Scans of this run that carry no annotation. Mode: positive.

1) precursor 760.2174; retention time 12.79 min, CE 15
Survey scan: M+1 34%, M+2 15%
147.063   15 / 147.067   18 / 148.066   7 / 149.044   15 / 149.065   7 / 207.031   37 / 208.033   10 / 221.081   18 / 221.087   19 / 222.086   10 / 266.017   11 / 267.000   13 / 281.051   100 / 282.052   38 / 283.048   33 / 324.985   8 / 326.968   22 / 327.969   8 / 328.963   8 / 341.019   26 / 342.012   14 / 342.022   35 / 343.015   12 / 344.012   7 / 355.070   18 / 356.068   15 / 357.063   11 / 415.033   11 / 417.034   19 / 429.078   13 / 430.080   7 / 431.087   16 / 504.104   11 / 505.105   12 / 760.210   12 / 760.228   13

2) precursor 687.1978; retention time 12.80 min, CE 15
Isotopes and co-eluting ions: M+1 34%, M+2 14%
128.064   16 / 147.066   39 / 148.068   11 / 150.042   23 / 207.033   27 / 221.088   17 / 222.081   16 / 223.082   17 / 227.135   11 / 227.204   12 / 266.999   40 / 268.002   16 / 269.000   13 / 276.923   12 / 281.049   29 / 283.045   19 / 284.048   26 / 285.012   14 / 341.016   62 / 342.019   41 / 343.018   100 / 355.066   17 / 356.069   14 / 357.065   25 / 357.076   26 / 358.065   17 / 414.330   13 / 429.090   26 / 430.086   29 / 431.085   56 / 509.256   12 / 511.177   13 / 576.536   11 / 653.742   11 / 674.927   13 / 687.202   30

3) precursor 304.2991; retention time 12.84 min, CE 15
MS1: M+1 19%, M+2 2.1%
135.121   7 / 139.147   18 / 141.069   8 / 159.071   14 / 170.011   7 / 173.057   8 / 182.924   25 / 183.924   7 / 193.075   9 / 196.111   14 / 196.938   10 / 198.916   8 / 200.927   12 / 204.175   8 / 205.015   9 / 208.034   10 / 208.061   11 / 212.237   100 / 214.157   10 / 215.113   8 / 216.928   8 / 222.954   33 / 223.952   7 / 225.200   8 / 228.136   9 / 228.227   8 / 229.134   10 / 232.131   9 / 240.963   20 / 249.997   10 / 253.940   7 / 262.179   31 / 271.056   7 / 272.170   10 / 288.195   9 / 304.297   63

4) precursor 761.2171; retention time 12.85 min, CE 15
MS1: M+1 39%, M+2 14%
147.066   37 / 148.067   8 / 151.043   15 / 208.030   13 / 209.030   32 / 221.083   39 / 223.065   12 / 265.023   10 / 268.998   9 / 281.050   100 / 282.050   35 / 282.057   11 / 283.045   16 / 283.053   34 / 284.048   17 / 284.059   8 / 303.054   8 / 326.961   9 / 341.016   33 / 342.021   35 / 343.017   50 / 355.066   10 / 357.059   10 / 384.781   7 / 416.038   17 / 419.034   12 / 420.036   7 / 447.111   10 / 503.101   12 / 505.108   20 / 556.299   8 / 565.065   8 / 593.694   14 / 753.904   8 / 761.209   10 / 761.224   16

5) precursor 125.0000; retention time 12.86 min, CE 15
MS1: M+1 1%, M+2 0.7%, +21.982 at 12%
120.298   100

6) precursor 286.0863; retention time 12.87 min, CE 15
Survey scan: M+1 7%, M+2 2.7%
103.022   7 / 109.120   6 / 124.946   25 / 126.949   6 / 132.057   12 / 135.116   6 / 140.940   18 / 140.944   6 / 142.960   7 / 146.967   10 / 155.089   9 / 158.953   65 / 159.946   7 / 164.977   24 / 166.955   24 / 178.954   7 / 182.988   29 / 184.076   11 / 184.947   7 / 184.965   28 / 190.990   16 / 199.918   7 / 202.954   6 / 202.977   6 / 207.048   10 / 209.002   100 / 210.002   22 / 210.998   6 / 242.955   11 / 248.985   6 / 250.977   9 / 253.944   7 / 259.229   10 / 267.000   14 / 268.167   7 / 272.162   8

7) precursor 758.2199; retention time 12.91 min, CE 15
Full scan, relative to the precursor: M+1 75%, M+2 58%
147.066   25 / 148.063   5 / 149.046   11 / 184.075   5 / 207.032   21 / 221.084   21 / 222.084   5 / 223.084   3 / 266.998   10 / 281.051   100 / 282.052   26 / 283.047   12 / 284.049   5 / 299.054   4 / 324.986   5 / 326.964   16 / 327.970   4 / 341.017   42 / 342.016   19 / 343.016   10 / 343.023   3 / 355.069   14 / 356.066   5 / 357.069   4 / 415.035   10 / 416.039   5 / 417.038   3 / 429.083   10 / 429.093   9 / 429.101   3 / 430.090   4 / 431.084   3 / 503.108   11 / 504.107   9 / 505.101   5 / 758.218   7

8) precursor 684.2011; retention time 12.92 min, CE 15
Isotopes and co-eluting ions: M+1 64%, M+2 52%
147.066   39 / 148.066   6 / 149.044   6 / 207.033   35 / 208.035   9 / 209.033   5 / 221.084   38 / 222.083   8 / 223.085   8 / 225.042   4 / 266.997   23 / 267.996   5 / 281.050   35 / 282.050   9 / 283.052   5 / 324.985   13 / 325.991   5 / 341.018   100 / 342.017   38 / 343.013   21 / 355.065   10 / 355.072   27 / 356.069   15 / 356.077   6 / 357.060   8 / 357.073   9 / 358.073   5 / 400.977   15 / 400.990   6 / 401.987   8 / 429.089   49 / 430.083   13 / 430.092   12 / 431.084   5 / 431.092   5 / 684.200   16

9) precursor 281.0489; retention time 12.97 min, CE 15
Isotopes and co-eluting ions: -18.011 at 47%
110.072   13 / 118.127   16 / 121.072   9 / 126.987   12 / 129.082   8 / 152.048   11 / 153.809   8 / 156.964   10 / 158.100   8 / 165.140   9 / 172.004   12 / 179.928   10 / 180.959   10 / 183.185   11 / 190.999   8 / 191.118   13 / 191.992   9 / 192.214   7 / 196.231   8 / 196.944   8 / 197.817   10 / 198.919   100 / 200.942   7 / 206.939   10 / 208.118   8 / 216.930   16 / 217.171   11 / 222.939   19 / 224.876   8 / 243.764   8 / 250.139   7 / 250.971   7 / 257.745   8 / 261.221   9 / 266.999   10 / 281.053   9

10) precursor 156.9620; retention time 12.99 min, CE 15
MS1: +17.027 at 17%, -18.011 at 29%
103.081   86 / 120.627   77 / 156.964   100

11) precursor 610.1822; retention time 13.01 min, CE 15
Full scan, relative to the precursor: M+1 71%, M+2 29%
145.064   8 / 147.066   26 / 221.081   25 / 221.086   60 / 223.117   14 / 231.042   19 / 248.241   9 / 250.968   16 / 265.022   16 / 266.998   93 / 267.998   26 / 268.978   8 / 281.050   56 / 282.048   18 / 283.047   9 / 288.066   10 / 299.060   10 / 304.118   9 / 327.960   9 / 330.049   14 / 352.124   10 / 355.071   100 / 355.084   20 / 356.066   37 / 357.064   16 / 358.070   14 / 369.733   9 / 384.961   10 / 389.427   9 / 400.980   49 / 400.988   18 / 401.983   16 / 408.011   10 / 455.192   10 / 499.236   20 / 599.270   14

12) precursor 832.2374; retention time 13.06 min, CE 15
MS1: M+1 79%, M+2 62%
147.063   4 / 147.068   13 / 149.048   5 / 207.031   21 / 221.084   50 / 222.085   5 / 223.077   4 / 223.086   4 / 239.098   5 / 267.000   43 / 268.000   6 / 281.052   81 / 282.050   19 / 282.056   4 / 283.045   8 / 286.014   4 / 299.064   7 / 324.984   5 / 326.965   5 / 327.966   8 / 341.019   26 / 342.016   11 / 343.014   5 / 355.068   100 / 356.069   41 / 357.057   4 / 357.065   13 / 357.076   6 / 400.982   7 / 404.096   4 / 415.038   19 / 429.087   15 / 430.088   4 / 503.100   11 / 755.539   5 / 832.245   14

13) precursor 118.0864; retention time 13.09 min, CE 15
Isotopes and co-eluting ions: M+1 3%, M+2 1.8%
118.087   100

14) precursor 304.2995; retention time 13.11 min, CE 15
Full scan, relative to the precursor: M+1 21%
107.048   12 / 115.008   15 / 137.097   25 / 150.130   13 / 156.965   35 / 177.796   15 / 178.939   12 / 179.061   12 / 182.923   78 / 186.909   12 / 188.111   31 / 193.887   28 / 196.941   32 / 198.913   13 / 201.814   12 / 202.081   14 / 212.240   100 / 213.245   20 / 214.180   12 / 222.934   13 / 222.958   55 / 223.956   14 / 232.093   20 / 232.942   17 / 234.156   14 / 242.122   14 / 244.102   16 / 246.145   13 / 248.989   23 / 262.180   35 / 265.006   23 / 271.949   15 / 272.167   48 / 288.173   16 / 290.191   14 / 294.906   20

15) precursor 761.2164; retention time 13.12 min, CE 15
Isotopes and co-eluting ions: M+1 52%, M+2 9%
147.066   28 / 148.066   13 / 160.951   10 / 175.871   11 / 207.033   16 / 208.034   14 / 208.117   10 / 209.028   15 / 211.110   10 / 221.085   41 / 222.085   18 / 279.166   11 / 281.052   100 / 282.050   66 / 283.046   29 / 283.053   49 / 284.047   18 / 326.985   9 / 327.965   18 / 328.966   24 / 329.963   14 / 341.016   52 / 342.016   36 / 343.018   43 / 355.064   11 / 355.072   10 / 357.065   24 / 416.034   9 / 417.027   25 / 417.038   10 / 429.080   15 / 431.089   18 / 503.111   13 / 569.856   9 / 696.529   14 / 761.221   14

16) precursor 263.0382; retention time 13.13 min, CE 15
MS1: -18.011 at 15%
106.065   19 / 110.097   28 / 117.057   11 / 118.067   13 / 132.072   14 / 135.994   20 / 137.093   14 / 146.095   26 / 153.886   100 / 158.046   20 / 158.951   30 / 160.948   24 / 166.957   11 / 173.973   13 / 184.965   67 / 185.068   32 / 185.962   13 / 185.969   23 / 186.975   26 / 190.098   30 / 192.974   14 / 193.121   29 / 199.972   22 / 200.117   45 / 202.974   14 / 202.980   38 / 208.112   41 / 211.101   13 / 218.094   17 / 218.153   18 / 220.910   14 / 234.276   13 / 246.150   13 / 248.992   13 / 250.088   18

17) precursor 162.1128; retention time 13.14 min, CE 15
102.092   61 / 105.033   70 / 119.086   61 / 120.981   48 / 125.018   90 / 133.051   100 / 162.116   58

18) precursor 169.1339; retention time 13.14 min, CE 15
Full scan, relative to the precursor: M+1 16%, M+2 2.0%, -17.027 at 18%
105.947   9 / 106.995   7 / 122.955   100 / 122.959   23 / 125.090   7 / 151.086   11 / 158.110   18 / 165.094   8 / 167.070   33 / 169.135   13

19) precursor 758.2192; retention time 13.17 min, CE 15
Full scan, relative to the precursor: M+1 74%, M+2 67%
147.066   20 / 149.048   8 / 184.073   5 / 207.032   19 / 221.085   31 / 222.082   4 / 222.089   4 / 265.020   6 / 267.000   15 / 267.996   4 / 268.002   4 / 281.051   100 / 282.047   8 / 282.053   16 / 283.048   16 / 299.061   5 / 324.985   4 / 326.966   19 / 327.967   5 / 341.018   42 / 342.017   13 / 343.010   5 / 344.015   5 / 355.068   24 / 356.067   13 / 356.078   4 / 357.070   5 / 400.982   6 / 415.034   16 / 429.075   4 / 429.091   13 / 430.092   3 / 431.086   6 / 503.107   14 / 504.101   4 / 758.229   4

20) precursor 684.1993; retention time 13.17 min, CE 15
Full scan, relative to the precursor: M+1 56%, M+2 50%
147.066   14 / 149.043   7 / 207.030   15 / 207.036   20 / 208.034   5 / 221.084   50 / 222.085   8 / 223.061   4 / 265.018   7 / 266.999   26 / 267.999   11 / 268.998   7 / 281.049   29 / 281.058   6 / 282.047   8 / 324.982   8 / 324.991   8 / 325.991   6 / 341.016   100 / 342.017   31 / 343.007   4 / 343.018   7 / 344.016   6 / 355.069   51 / 356.064   7 / 356.074   10 / 400.977   4 / 400.986   8 / 401.987   5 / 402.983   4 / 429.086   62 / 430.085   13 / 430.096   7 / 431.090   8 / 561.939   5 / 684.203   11

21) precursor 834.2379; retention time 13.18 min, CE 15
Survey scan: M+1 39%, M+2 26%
147.065   33 / 149.044   17 / 208.031   18 / 221.085   60 / 222.088   23 / 223.081   10 / 223.086   8 / 266.998   32 / 267.996   9 / 268.003   24 / 268.993   13 / 281.050   72 / 281.056   25 / 282.047   23 / 282.053   26 / 283.045   14 / 324.990   7 / 328.748   9 / 328.963   13 / 341.015   33 / 342.017   14 / 343.009   12 / 343.018   13 / 355.069   100 / 356.066   38 / 356.074   46 / 357.066   50 / 400.974   7 / 401.984   9 / 415.038   12 / 416.039   8 / 430.092   9 / 460.964   7 / 497.049   12 / 504.100   10 / 834.242   22

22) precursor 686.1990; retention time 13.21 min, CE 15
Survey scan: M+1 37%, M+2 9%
112.855   16 / 147.065   47 / 150.043   15 / 207.030   26 / 207.036   13 / 208.034   27 / 221.078   18 / 221.086   34 / 266.993   25 / 267.000   57 / 267.998   13 / 268.996   19 / 281.049   17 / 281.058   28 / 282.050   16 / 324.992   19 / 341.017   80 / 342.015   100 / 342.024   26 / 343.009   26 / 343.018   28 / 355.068   21 / 355.075   31 / 356.061   17 / 356.069   35 / 356.082   14 / 361.043   15 / 386.955   13 / 400.985   15 / 429.084   31 / 430.087   76 / 431.071   15 / 431.087   34 / 432.080   27 / 432.095   19 / 686.205   24

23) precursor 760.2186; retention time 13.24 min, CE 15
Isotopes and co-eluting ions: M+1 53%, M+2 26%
147.065   33 / 148.064   14 / 149.046   11 / 149.065   7 / 184.072   28 / 207.032   37 / 208.032   12 / 221.085   60 / 222.085   16 / 223.080   13 / 266.998   26 / 267.999   16 / 281.049   100 / 282.052   57 / 283.049   72 / 285.046   15 / 320.695   9 / 325.985   7 / 326.981   11 / 327.965   19 / 341.017   63 / 342.017   39 / 343.018   24 / 355.069   38 / 357.069   14 / 416.039   21 / 429.081   12 / 429.089   10 / 430.089   23 / 503.106   14 / 505.102   20 / 524.681   7 / 664.427   7 / 681.968   9 / 714.013   7 / 760.209   18

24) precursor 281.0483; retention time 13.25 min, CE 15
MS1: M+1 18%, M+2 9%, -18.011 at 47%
109.102   11 / 111.042   15 / 120.084   17 / 123.085   11 / 138.091   10 / 138.956   12 / 139.059   9 / 152.079   19 / 178.998   9 / 190.856   10 / 194.962   11 / 198.128   16 / 198.917   100 / 199.916   16 / 200.916   13 / 202.050   11 / 204.125   13 / 207.108   11 / 209.063   10 / 209.086   10 / 210.094   15 / 211.094   9 / 216.926   14 / 216.934   10 / 218.159   16 / 227.978   9 / 234.939   26 / 248.141   10 / 248.989   18 / 254.991   10 / 264.145   9 / 265.020   15 / 266.175   21 / 267.003   9 / 268.005   11 / 281.052   9

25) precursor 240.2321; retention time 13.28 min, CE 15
101.018   44 / 105.045   65 / 118.027   44 / 123.955   81 / 138.950   100 / 145.100   74 / 149.992   42 / 162.000   33 / 162.056   47 / 178.126   44 / 178.147   44 / 182.927   40 / 187.077   33 / 191.000   72 / 195.121   55 / 195.158   65 / 196.113   58 / 198.920   35 / 204.051   37 / 226.085   65 / 228.110   42

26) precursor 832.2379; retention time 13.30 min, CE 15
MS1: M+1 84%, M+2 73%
147.066   13 / 149.044   5 / 207.033   12 / 207.038   3 / 208.031   5 / 209.031   3 / 221.084   34 / 221.227   3 / 223.083   4 / 267.001   25 / 268.001   7 / 268.987   3 / 281.052   76 / 282.052   17 / 283.048   11 / 306.925   4 / 326.966   16 / 327.967   5 / 341.016   30 / 342.016   11 / 342.024   6 / 343.011   6 / 355.070   100 / 356.070   42 / 357.066   20 / 400.981   7 / 415.036   17 / 416.038   4 / 429.088   11 / 490.053   4 / 503.111   3 / 510.821   5 / 577.128   4 / 651.069   3 / 832.227   5 / 832.246   10

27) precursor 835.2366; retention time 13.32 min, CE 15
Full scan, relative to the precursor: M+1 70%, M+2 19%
147.063   13 / 149.045   21 / 221.078   10 / 221.085   58 / 223.078   14 / 223.083   15 / 266.999   36 / 267.995   13 / 268.996   36 / 281.049   58 / 281.055   33 / 282.053   48 / 283.046   13 / 283.055   23 / 329.958   9 / 341.019   9 / 343.017   20 / 344.024   9 / 344.774   14 / 355.070   100 / 356.069   37 / 357.060   14 / 357.068   66 / 358.067   40 / 402.972   11 / 402.986   12 / 403.984   17 / 411.735   16 / 415.041   15 / 417.031   25 / 421.704   9 / 424.029   10 / 431.084   10 / 505.102   15 / 774.298   10 / 835.243   10

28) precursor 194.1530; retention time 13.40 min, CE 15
107.048   45 / 108.042   9 / 108.085   7 / 109.098   7 / 110.093   6 / 110.099   4 / 119.073   16 / 120.042   6 / 120.942   8 / 132.047   12 / 135.045   20 / 136.111   26 / 137.084   9 / 138.949   33 / 138.953   41 / 139.013   8 / 139.890   5 / 150.126   13 / 151.124   19 / 156.963   100 / 160.848   12 / 162.002   6 / 165.109   7 / 165.142   7 / 174.969   20 / 179.132   7 / 180.164   19 / 184.076   7 / 194.156   6

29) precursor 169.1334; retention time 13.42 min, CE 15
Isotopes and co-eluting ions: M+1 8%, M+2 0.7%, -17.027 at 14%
106.959   31 / 109.077   100 / 113.073   49 / 135.057   46 / 141.067   39 / 143.074   67 / 154.077   51 / 156.964   49 / 169.135   53

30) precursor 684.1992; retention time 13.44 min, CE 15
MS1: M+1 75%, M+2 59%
147.065   20 / 149.046   7 / 160.823   4 / 207.032   40 / 208.029   7 / 221.084   33 / 222.086   11 / 222.092   5 / 250.967   5 / 265.021   5 / 266.997   35 / 268.995   4 / 281.048   31 / 295.105   4 / 324.984   15 / 325.984   7 / 341.017   100 / 342.017   42 / 343.011   11 / 355.064   26 / 355.071   12 / 356.070   21 / 357.063   5 / 400.972   4 / 400.983   13 / 401.980   6 / 409.903   4 / 429.084   43 / 430.081   8 / 430.088   15 / 431.083   9 / 457.197   4 / 569.784   4 / 601.606   4 / 655.088   4 / 684.201   10

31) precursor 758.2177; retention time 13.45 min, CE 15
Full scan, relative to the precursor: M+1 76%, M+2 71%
147.066   25 / 148.065   3 / 149.045   10 / 184.073   6 / 207.033   19 / 209.012   3 / 209.037   3 / 221.084   36 / 222.082   3 / 265.021   7 / 266.993   4 / 267.001   3 / 267.997   3 / 268.999   4 / 281.051   100 / 282.049   16 / 282.056   9 / 283.048   12 / 324.982   5 / 326.965   16 / 327.968   4 / 341.018   42 / 342.017   8 / 343.010   4 / 343.022   5 / 355.067   20 / 356.070   8 / 357.071   3 / 415.038   9 / 429.087   14 / 430.092   6 / 431.091   3 / 503.101   9 / 504.109   5 / 505.098   4 / 758.215   9

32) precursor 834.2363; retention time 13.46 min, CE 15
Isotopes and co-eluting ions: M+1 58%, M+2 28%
147.066   35 / 149.043   10 / 207.031   31 / 208.031   20 / 209.027   8 / 221.085   51 / 222.084   11 / 222.088   19 / 265.018   10 / 266.994   26 / 267.001   30 / 267.999   13 / 281.050   50 / 281.059   29 / 282.049   49 / 283.048   26 / 284.047   12 / 326.962   13 / 327.969   10 / 341.016   23 / 342.011   16 / 342.020   11 / 343.013   14 / 355.069   100 / 356.070   77 / 357.063   39 / 357.074   20 / 358.075   17 / 400.984   14 / 402.979   14 / 416.033   17 / 504.111   8 / 604.158   10 / 656.164   19 / 676.393   11 / 834.235   25

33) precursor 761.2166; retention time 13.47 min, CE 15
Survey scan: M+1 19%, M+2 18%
147.068   16 / 148.066   8 / 149.046   16 / 149.062   12 / 207.033   18 / 208.032   10 / 221.082   25 / 222.084   17 / 223.077   8 / 266.999   31 / 267.998   15 / 268.996   8 / 270.006   8 / 281.050   100 / 282.050   34 / 283.048   55 / 283.057   19 / 284.054   19 / 326.983   9 / 328.961   15 / 341.021   13 / 342.018   10 / 343.012   14 / 343.022   14 / 344.013   18 / 357.065   17 / 358.067   24 / 417.038   16 / 418.034   9 / 419.034   9 / 431.089   11 / 432.082   14 / 503.106   8 / 505.119   8 / 522.485   12 / 761.224   9

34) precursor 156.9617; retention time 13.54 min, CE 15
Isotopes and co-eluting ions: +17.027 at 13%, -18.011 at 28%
110.069   48 / 117.057   20 / 117.068   22 / 122.957   54 / 124.903   32 / 138.954   100

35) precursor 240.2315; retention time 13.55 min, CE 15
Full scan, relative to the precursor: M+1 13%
122.084   26 / 135.116   22 / 138.950   39 / 141.071   26 / 156.967   17 / 161.048   27 / 162.986   23 / 163.077   24 / 163.987   45 / 176.992   23 / 177.001   24 / 181.004   47 / 181.101   32 / 187.024   38 / 191.002   22 / 191.096   31 / 198.917   20 / 212.145   23 / 224.964   22 / 240.231   100

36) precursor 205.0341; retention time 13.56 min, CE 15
101.016   4 / 104.052   9 / 106.963   10 / 118.065   4 / 118.072   5 / 122.959   9 / 123.958   4 / 128.062   6 / 136.017   6 / 141.968   7 / 144.083   5 / 147.086   5 / 147.113   7 / 148.076   18 / 149.086   6 / 149.105   6 / 150.089   6 / 152.106   6 / 153.140   5 / 160.084   6 / 162.089   31 / 162.987   5 / 163.099   6 / 176.107   23 / 176.115   4 / 177.111   19 / 177.119   9 / 178.120   33 / 178.129   6 / 190.088   12 / 190.110   4 / 192.139   100 / 193.142   20 / 193.147   32 / 193.175   6 / 194.145   13

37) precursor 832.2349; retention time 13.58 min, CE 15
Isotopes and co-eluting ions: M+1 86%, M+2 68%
147.066   27 / 148.069   4 / 149.046   14 / 207.034   25 / 208.036   5 / 221.084   58 / 222.092   4 / 223.082   8 / 266.995   10 / 267.002   23 / 268.002   9 / 281.050   88 / 282.052   32 / 324.985   7 / 326.958   5 / 326.967   19 / 336.135   5 / 339.041   7 / 341.016   33 / 342.013   4 / 342.028   4 / 355.068   100 / 356.069   26 / 357.063   13 / 401.979   8 / 415.035   20 / 429.084   11 / 429.097   5 / 489.053   4 / 515.077   5 / 543.410   5 / 573.575   5 / 662.585   4 / 663.928   4 / 742.326   4 / 832.235   9

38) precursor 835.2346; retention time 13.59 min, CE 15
147.066   13 / 149.064   7 / 207.030   7 / 221.084   38 / 222.080   7 / 223.082   23 / 224.084   12 / 266.999   23 / 268.999   8 / 281.049   37 / 281.055   11 / 282.049   24 / 283.050   23 / 341.016   9 / 342.014   8 / 343.011   12 / 351.931   7 / 355.059   12 / 355.070   71 / 356.072   50 / 357.067   100 / 358.068   20 / 400.981   8 / 400.992   7 / 417.029   10 / 429.094   8 / 431.082   10 / 447.487   7 / 482.854   15 / 559.572   7 / 612.060   7 / 656.698   8 / 684.471   7 / 791.107   9 / 828.408   7 / 835.235   14

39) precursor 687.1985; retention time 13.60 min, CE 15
147.065   70 / 149.046   24 / 167.058   43 / 207.033   94 / 208.037   26 / 220.148   24 / 221.082   93 / 223.083   34 / 258.814   25 / 268.992   31 / 269.002   23 / 281.052   27 / 283.060   23 / 305.086   32 / 341.010   29 / 341.019   74 / 342.016   30 / 343.017   100 / 344.008   31 / 344.019   60 / 347.093   38 / 355.073   37 / 357.076   31 / 358.068   28 / 400.986   41 / 431.073   50 / 431.092   40 / 432.086   51 / 460.767   34 / 476.000   24 / 476.997   23 / 500.705   38 / 527.149   42 / 528.161   39 / 628.582   34 / 687.203   50

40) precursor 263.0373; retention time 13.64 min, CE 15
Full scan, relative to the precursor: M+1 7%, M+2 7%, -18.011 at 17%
116.983   32 / 122.979   81 / 123.091   30 / 131.070   47 / 133.013   53 / 134.117   80 / 134.122   33 / 138.955   45 / 144.046   79 / 160.088   43 / 161.109   53 / 170.094   51 / 175.135   32 / 178.008   32 / 187.121   92 / 193.119   64 / 199.931   38 / 203.165   34 / 205.124   55 / 211.141   32 / 219.174   53 / 219.187   100 / 222.941   40 / 223.075   30 / 225.272   43 / 226.180   85 / 232.195   43 / 246.128   36 / 246.155   55 / 248.090   32 / 251.166   70

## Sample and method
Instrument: Waters SYNAPT G2-S
